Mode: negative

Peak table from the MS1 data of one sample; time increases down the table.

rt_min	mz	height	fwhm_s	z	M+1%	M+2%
12.27	197.806	3.0e1	8	-	-	-
12.27	102.949	1.4e1	7	-	-	-
12.27	164.844	1.0e1	3	-	-	-
12.28	137.006	3.1e1	6	-	-	-
12.28	153.870	1.1e1	6	-	-	-
12.28	118.992	7.6e0	8	-	-	-
12.28	134.981	7.2e0	4	-	-	-
12.30	445.230	4.1e0	3	-	-	-
12.30	174.832	9.1e0	3	-	-	-
12.31	141.869	1.1e1	5	-	-	-
12.31	177.846	5.1e0	3	-	-	-
12.32	117.925	2.5e1	10	-	-	-
12.32	199.855	1.4e1	4	-	-	-
12.32	312.174	8.1e0	4	-	-	-
12.33	134.895	2.5e1	11	-	-	-
12.33	146.942	8.2e0	4	-	-	-
12.33	138.867	4.1e0	3	-	-	-
12.34	457.791	4.1e0	5	-	-	-
12.35	195.810	2.5e1	10	-	-	-
12.35	168.840	2.3e1	3	-	-	-
12.35	101.930	6.1e0	5	-	-	-
12.35	170.835	2.8e1	13	-	-	-
12.36	199.800	1.4e1	6	-	-	-
12.36	118.904	6.1e0	3	-	-	-
12.37	114.932	1.1e1	3	-	-	-
12.37	205.848	6.1e0	4	-	-	-
12.38	209.826	3.0e0	4	-	-	-
12.39	102.945	1.3e1	5	-	-	-
12.40	311.164	2.7e1	3	-	-	-
12.41	101.945	4.1e0	5	-	-	-
12.41	100.928	2.5e1	2	-	-	-
12.41	172.830	2.2e1	10	-	-	-
12.41	164.836	1.4e1	2	-	-	-
12.41	144.917	9.1e0	5	-	-	-
12.42	178.978	9.8e0	5	-	-	-
12.43	162.837	2.1e1	9	-	-	-
12.43	112.984	9.1e0	8	-	-	-
12.45	114.931	1.4e1	2	-	-	-
12.45	265.145	1.1e1	6	-	-	-
12.45	293.176	6.1e0	7	-	-	-
12.45	129.933	5.2e0	4	-	-	-
12.46	102.944	2.0e1	8	-	-	-
12.46	103.922	7.1e0	9	-	-	-
12.46	270.872	5.1e0	3	-	-	-
12.46	159.870	1.2e1	6	-	-	-
12.46	187.846	6.0e0	5	-	-	-
12.47	405.271	1.9e1	4	-	-	-
12.47	118.989	8.1e0	6	-	-	-
12.47	118.933	7.1e0	6	-	-	-
12.48	153.868	6.1e0	4	-	-	-
12.49	157.868	4.1e0	3	-	-	-
12.50	134.984	6.1e0	4	-	-	-
12.51	177.846	4.1e0	4	-	-	-
12.52	122.892	4.1e0	5	-	-	-
12.53	134.893	2.8e1	4	-	-	-
12.53	312.169	1.0e1	4	-	-	-
12.55	125.872	2.3e1	11	-	-	-
12.55	174.870	1.1e1	4	-	-	-
12.56	137.006	3.3e1	15	-	-	-
12.56	174.834	1.8e1	4	-	-	-
12.57	117.924	2.4e1	8	-	-	-
12.57	195.813	3.1e1	4	-	-	-
12.57	368.976	5.1e0	5	-	-	-
12.58	164.835	9.1e0	8	-	-	-
12.59	102.948	1.5e1	3	-	-	-
12.59	163.869	7.1e0	4	-	-	-
12.60	162.839	1.8e1	2	-	-	-
12.60	134.988	1.2e1	5	-	-	-
12.60	159.867	9.3e0	7	-	-	-
12.60	177.856	9.1e0	3	-	-	-
12.61	183.017	9.0e0	4	-	-	-
12.61	145.927	6.0e0	5	-	-	-
12.62	135.893	9.3e0	5	-	-	-
12.62	112.986	8.1e0	6	-	-	-
12.62	313.162	4.1e0	3	-	-	-
12.62	889.397	3.0e0	6	-	-	-
12.63	114.934	1.5e1	3	-	-	-
12.63	101.934	7.4e0	4	-	-	-
12.65	134.894	2.9e1	9	-	-	-
12.65	125.925	1.8e1	5	-	-	-
12.65	178.976	6.7e0	5	-	-	-
12.66	161.864	1.4e1	8	-	-	-
12.66	187.980	6.1e0	6	-	-	-
12.67	159.876	1.0e1	3	-	-	-
12.68	134.991	3.0e0	5	-	-	-
12.68	127.865	1.2e1	3	-	-	-
12.68	406.270	7.5e0	4	-	-	-
12.68	339.185	5.1e0	4	-	-	-
12.68	113.921	4.1e0	2	-	-	-
12.69	118.016	3.0e0	8	-	-	-
12.70	114.930	2.0e1	4	-	-	-
12.71	170.831	3.5e1	20	-	-	-
12.71	125.877	2.1e1	5	-	-	-
12.71	136.898	1.5e1	4	-	-	-
12.71	153.872	9.1e0	4	-	-	-
12.73	178.982	6.1e0	4	-	-	-
12.73	118.992	9.1e0	4	-	-	-
12.73	141.863	8.2e0	11	-	-	-
12.73	113.927	6.1e0	6	-	-	-
12.74	171.862	6.1e0	5	-	-	-
12.75	405.264	2.2e1	12	-	-	-
12.75	125.929	1.1e1	4	-	-	-
12.76	159.872	1.3e1	4	-	-	-
12.77	170.835	3.0e1	2	-	-	-
12.78	118.923	1.0e1	7	-	-	-
12.79	123.901	6.2e0	5	-	-	-
12.79	102.946	1.6e1	7	-	-	-
12.79	136.898	7.8e0	4	-	-	-
12.80	486.277	2.7e1	6	-	-	-
12.81	134.893	3.1e1	4	-	-	-
12.81	197.807	2.6e1	8	-	-	-
12.82	144.927	8.1e0	3	-	-	-
12.83	168.838	2.6e1	12	-	-	-
12.83	180.856	5.1e0	4	-	-	-
12.83	681.405	4.1e0	5	-	-	-
12.84	136.870	7.1e0	4	-	-	-
12.84	312.161	7.1e0	5	-	-	-
12.85	713.161	1.0e1	7	-	-	-
12.85	122.896	6.0e0	4	-	-	-
12.86	162.838	1.8e1	4	-	-	-
12.86	199.803	1.3e1	6	-	-	-
12.86	174.823	8.0e0	4	-	-	-
12.86	310.176	5.1e0	4	-	-	-
12.86	205.834	5.1e0	8	-	-	-
12.87	172.832	3.0e1	6	-	-	-
12.87	123.901	7.6e0	4	-	-	-
12.89	170.833	3.5e1	10	-	-	-
12.89	103.928	4.1e0	4	-	-	-
12.90	299.268	4.1e0	3	-	-	-
12.90	162.839	1.7e1	10	-	-	-
12.90	208.818	6.1e0	5	-	-	-
12.91	125.929	2.1e1	7	-	-	-
12.91	127.869	1.4e1	9	-	-	-
12.91	173.867	7.7e0	8	-	-	-
12.91	188.854	5.9e0	4	-	-	-
12.92	206.964	9.1e0	6	-	-	-
12.92	300.872	4.1e0	7	-	-	-
12.93	309.172	2.7e1	8	-	-	-
12.93	180.861	5.2e0	4	-	-	-
12.94	137.005	3.1e1	16	-	-	-
12.94	174.827	1.3e1	3	-	-	-
12.94	183.008	1.1e1	6	-	-	-
12.95	144.921	6.1e0	5	-	-	-
12.95	243.791	5.1e0	5	-	-	-
12.95	163.871	8.6e0	4	-	-	-
12.95	113.922	5.6e0	7	-	-	-
12.96	293.168	1.1e1	5	-	-	-
12.97	405.267	2.2e1	4	-	-	-
12.97	161.862	1.6e1	3	-	-	-
12.98	160.844	2.2e1	3	-	-	-
12.98	143.987	4.1e0	6	-	-	-
13.00	125.876	2.1e1	6	-	-	-
13.00	174.825	1.4e1	4	-	-	-
13.00	325.179	1.2e1	4	-	-	-
13.00	465.331	1.0e1	4	-	-	-
13.01	199.801	1.4e1	6	-	-	-
13.01	743.465	1.1e1	4	-	-	-
13.01	159.875	7.7e0	3	-	-	-
13.01	153.868	5.8e0	5	-	-	-
13.03	195.807	1.5e1	7	-	-	-
13.03	197.859	7.1e0	5	-	-	-
13.04	197.806	2.4e1	9	-	-	-
13.04	263.158	2.0e1	5	-	-	-
13.04	127.868	6.6e0	4	-	-	-
13.05	117.926	2.9e1	23	-	-	-
13.05	707.466	1.3e1	6	-	-	-
13.06	172.833	2.8e1	3	-	-	-
13.06	809.478	5.1e0	4	-	-	-
13.07	118.986	6.1e0	4	-	-	-
13.08	102.944	1.6e1	8	-	-	-
13.09	162.843	1.3e1	3	-	-	-
13.09	128.928	5.1e0	4	-	-	-
13.09	118.016	4.1e0	4	-	-	-
13.10	118.927	1.3e1	9	-	-	-
13.10	325.179	9.1e0	4	-	-	-
13.10	104.930	5.1e0	6	-	-	-
13.10	122.895	4.1e0	4	-	-	-
13.11	137.008	3.1e1	24	-	-	-
13.11	138.874	6.1e0	5	-	-	-
13.11	457.785	5.1e0	6	-	-	-
13.12	197.810	1.5e1	5	-	-	-
13.12	153.867	7.1e0	5	-	-	-
13.13	199.850	2.2e1	6	-	-	-
13.13	114.931	1.5e1	6	-	-	-
13.13	707.448	1.3e1	3	-	-	-
13.14	117.928	3.1e1	8	-	-	-
13.14	421.215	8.9e0	5	-	-	-
13.14	119.911	3.0e0	5	-	-	-
13.15	170.831	2.7e1	7	-	-	-
13.16	311.164	2.9e1	6	-	-	-
13.16	195.807	1.8e1	7	-	-	-
13.16	160.841	1.1e1	3	-	-	-
13.16	161.864	1.1e1	7	-	-	-
13.16	135.897	5.1e0	6	-	-	-
13.17	172.832	2.6e1	6	-	-	-
13.17	125.927	1.9e1	16	-	-	-
13.17	174.866	1.3e1	5	-	-	-
13.17	112.983	1.2e1	3	-	-	-
13.17	325.177	1.5e1	4	-	-	-
13.18	160.844	1.8e1	7	-	-	-
13.18	183.017	1.1e1	4	-	-	-
13.18	113.932	7.1e0	9	-	-	-
13.20	174.829	1.5e1	8	-	-	-
13.20	127.869	8.1e0	4	-	-	-
13.21	134.895	3.0e1	6	-	-	-
13.21	206.974	1.0e1	4	-	-	-
13.21	189.862	6.1e0	3	-	-	-
13.22	114.934	1.1e1	4	-	-	-
13.23	145.927	8.0e0	4	-	-	-
13.24	263.162	3.1e1	9	-	-	-
13.24	465.300	1.0e1	6	-	-	-
13.24	713.190	6.1e0	6	-	-	-
13.25	168.838	2.5e1	16	-	-	-
13.26	197.806	2.0e1	5	-	-	-
13.26	325.183	1.6e1	4	-	-	-
13.26	120.905	5.1e0	5	-	-	-
13.27	118.929	1.2e1	6	-	-	-
13.27	199.802	1.1e1	8	-	-	-
13.27	160.838	1.0e1	4	-	-	-
13.28	162.979	9.0e0	3	-	-	-
13.28	145.934	5.1e0	5	-	-	-
13.29	709.452	4.1e0	4	-	-	-
13.30	101.933	8.6e0	3	-	-	-
13.31	309.171	2.1e1	8	-	-	-
13.31	195.803	8.7e0	5	-	-	-
13.31	425.256	5.1e0	5	-	-	-
13.32	172.828	3.3e1	16	-	-	-
13.33	200.852	1.3e1	3	-	-	-
13.33	637.128	1.0e1	6	-	-	-
13.34	311.166	2.9e1	7	-	-	-
13.34	241.804	7.1e0	4	-	-	-
13.34	118.902	4.9e0	3	-	-	-
13.34	263.154	8.8e0	4	-	-	-
13.35	136.862	7.1e0	5	-	-	-
13.36	486.279	2.6e1	9	-	-	-
13.38	168.832	2.6e1	5	-	-	-
13.38	174.866	1.0e1	9	-	-	-
13.39	180.861	1.2e1	3	-	-	-
13.40	344.856	6.1e0	4	-	-	-
13.42	168.837	2.4e1	7	-	-	-
13.42	709.448	7.5e0	5	-	-	-
13.42	207.835	5.9e0	3	-	-	-
13.44	113.924	8.7e0	6	-	-	-
13.44	1659.965	3.0e0	3	-	-	-
13.44	103.924	3.0e0	3	-	-	-
13.45	405.260	2.4e1	11	-	-	-
13.45	183.012	9.0e0	4	-	-	-
13.45	146.939	5.1e0	7	-	-	-
13.45	187.975	6.1e0	4	-	-	-
13.46	197.803	1.7e1	4	-	-	-
13.46	199.804	8.6e0	8	-	-	-
13.48	170.831	3.1e1	7	-	-	-
13.48	102.932	1.1e1	5	-	-	-
13.49	201.845	6.1e0	6	-	-	-
13.49	153.871	6.1e0	6	-	-	-
13.50	123.905	6.1e0	5	-	-	-
13.51	125.932	1.4e1	4	-	-	-
13.51	144.927	1.0e1	6	-	-	-
13.51	708.464	7.4e0	4	-	-	-
13.52	325.184	2.2e1	8	-	-	-
13.52	707.448	1.8e1	6	-	-	-
13.52	101.930	1.4e1	4	-	-	-
13.52	476.203	3.0e0	4	-	-	-
13.53	406.270	8.1e0	4	-	-	-
13.53	134.986	6.1e0	3	-	-	-
13.54	199.856	2.2e1	6	-	-	-
13.55	125.867	6.6e0	5	-	-	-
13.56	681.433	6.1e0	8	-	-	-
13.56	125.924	2.3e1	6	-	-	-
13.56	102.947	1.2e1	6	-	-	-
13.56	518.953	8.0e0	3	-	-	-
13.57	199.850	1.8e1	6	-	-	-
13.57	210.824	6.9e0	2	-	-	-
13.57	219.847	3.0e0	4	-	-	-
13.58	136.890	2.1e1	13	-	-	-
13.59	199.802	8.1e0	3	-	-	-
13.60	161.864	1.3e1	4	-	-	-
13.61	405.265	2.6e1	9	-	-	-
13.61	200.854	1.5e1	10	-	-	-
13.61	128.928	8.1e0	5	-	-	-
13.61	162.979	7.1e0	5	-	-	-
13.61	486.288	1.7e1	4	-	-	-
13.61	127.871	1.1e1	7	-	-	-
13.62	714.182	5.1e0	6	-	-	-
13.62	421.203	5.1e0	4	-	-	-
13.63	137.007	3.0e1	28	-	-	-
13.63	681.405	7.1e0	8	-	-	-
13.65	137.005	2.1e1	5	-	-	-
13.66	195.813	1.1e1	5	-	-	-
13.66	125.875	1.1e1	9	-	-	-
13.66	164.841	6.9e0	10	-	-	-
13.66	118.994	4.1e0	5	-	-	-
13.67	172.829	3.2e1	8	-	-	-
13.67	161.867	1.1e1	5	-	-	-
13.67	206.828	4.1e0	5	-	-	-
13.68	170.834	3.4e1	10	-	-	-
13.69	123.894	7.6e0	3	-	-	-
13.70	118.010	3.4e0	4	-	-	-
13.71	168.836	2.6e1	19	-	-	-
13.71	125.928	1.8e1	4	-	-	-
13.71	197.802	1.6e1	4	-	-	-
13.72	339.205	8.1e0	6	-	-	-
13.72	172.866	6.1e0	4	-	-	-
13.72	114.932	1.6e1	10	-	-	-
13.72	144.920	1.2e1	5	-	-	-
13.72	310.751	3.0e0	5	-	-	-
13.73	118.900	5.8e0	4	-	-	-
13.73	274.778	3.4e0	5	-	-	-
13.75	172.833	2.9e1	4	-	-	-
13.75	155.872	6.1e0	5	-	-	-
13.76	195.808	1.4e1	8	-	-	-
13.76	197.808	9.7e0	6	-	-	-
13.76	542.729	6.1e0	6	-	-	-
13.77	135.890	6.1e0	4	-	-	-
13.77	466.319	4.1e0	5	-	-	-
13.78	174.826	1.7e1	5	-	-	-
13.78	113.921	1.0e1	7	-	-	-
13.78	162.984	6.1e0	4	-	-	-
13.78	486.283	1.7e1	6	-	-	-
13.78	174.871	1.0e1	4	-	-	-
13.78	709.467	9.1e0	5	-	-	-
13.78	845.414	6.1e0	5	-	-	-
13.80	120.894	8.3e0	3	-	-	-
13.80	153.867	6.1e0	4	-	-	-
13.81	114.938	1.6e1	3	-	-	-
13.81	101.934	1.3e1	5	-	-	-
13.82	173.892	8.1e0	6	-	-	-
13.83	159.870	1.0e1	6	-	-	-
13.84	136.893	2.0e1	5	-	-	-
13.84	353.193	1.9e1	5	-	-	-
13.84	216.852	1.4e1	4	-	-	-
13.84	128.926	9.1e0	3	-	-	-
13.85	199.850	3.1e1	12	-	-	-
13.85	206.831	7.1e0	6	-	-	-
13.85	125.868	5.1e0	7	-	-	-
13.85	265.136	3.6e0	5	-	-	-
13.87	183.850	3.0e0	4	-	-	-
13.88	146.894	3.0e0	5	-	-	-
13.89	707.454	2.2e1	9	-	-	-
13.89	201.855	6.1e0	4	-	-	-
13.90	101.930	1.5e1	2	-	-	-
13.90	183.016	1.0e1	3	-	-	-
13.90	684.498	5.1e0	4	-	-	-
13.91	102.941	1.0e1	4	-	-	-
13.91	210.824	6.1e0	5	-	-	-
13.91	123.905	5.1e0	3	-	-	-
13.93	325.187	3.0e1	5	-	-	-
13.93	174.830	1.8e1	4	-	-	-
13.94	161.864	1.3e1	8	-	-	-
13.94	114.932	1.8e1	10	-	-	-
13.95	160.841	1.3e1	3	-	-	-
13.96	113.927	1.4e1	3	-	-	-
13.96	486.277	1.2e1	2	-	-	-
13.96	197.802	1.1e1	6	-	-	-
13.96	925.222	1.0e1	7	-	-	-
13.96	127.872	7.1e0	6	-	-	-
13.97	170.831	3.3e1	10	-	-	-
13.97	353.193	2.0e1	6	-	-	-
13.97	708.454	1.4e1	5	1	39	-
13.99	136.888	1.9e1	4	-	-	-
13.99	118.924	1.6e1	4	-	-	-
13.99	197.856	1.2e1	5	-	-	-
14.00	112.983	1.5e1	5	-	-	-
14.01	155.863	6.1e0	7	-	-	-
14.02	195.802	6.1e0	4	-	-	-
14.03	136.892	3.3e1	5	-	-	-
14.05	707.448	2.2e1	5	-	-	-
14.05	144.918	1.9e1	7	-	-	-
14.06	174.827	1.6e1	6	-	-	-
14.07	159.867	1.5e1	7	-	-	-
14.07	113.923	1.4e1	9	-	-	-
14.07	123.900	5.9e0	5	-	-	-
14.07	310.764	3.0e0	4	-	-	-
14.08	321.203	7.1e0	5	-	-	-
14.08	496.702	5.1e0	4	-	-	-
14.09	708.437	1.2e1	4	-	-	-
14.10	325.180	3.3e1	13	-	-	-
14.10	421.223	1.0e1	2	-	-	-
14.10	465.326	8.1e0	4	-	-	-
14.10	429.794	6.7e0	11	-	-	-
14.10	353.199	1.9e1	3	-	-	-
14.11	172.831	2.8e1	13	-	-	-
14.11	293.182	1.4e1	4	-	-	-
14.11	926.205	6.1e0	4	-	-	-
14.11	127.868	5.1e0	4	-	-	-
14.12	199.848	3.3e1	17	-	-	-
14.12	123.905	7.6e0	3	-	-	-
14.12	135.899	6.6e0	4	-	-	-
14.12	471.298	6.1e0	5	-	-	-
14.12	153.869	4.1e0	6	-	-	-
14.13	163.856	7.1e0	9	-	-	-
14.14	112.986	1.3e1	14	-	-	-
14.14	162.837	1.3e1	5	-	-	-
14.15	137.008	2.3e1	8	-	-	-
14.16	210.822	6.1e0	3	-	-	-
14.16	817.487	4.1e0	4	-	-	-
14.16	102.938	1.8e1	4	-	-	-
14.16	118.905	1.4e1	3	-	-	-
14.16	234.827	6.8e0	7	-	-	-
14.16	214.862	3.0e0	4	-	-	-
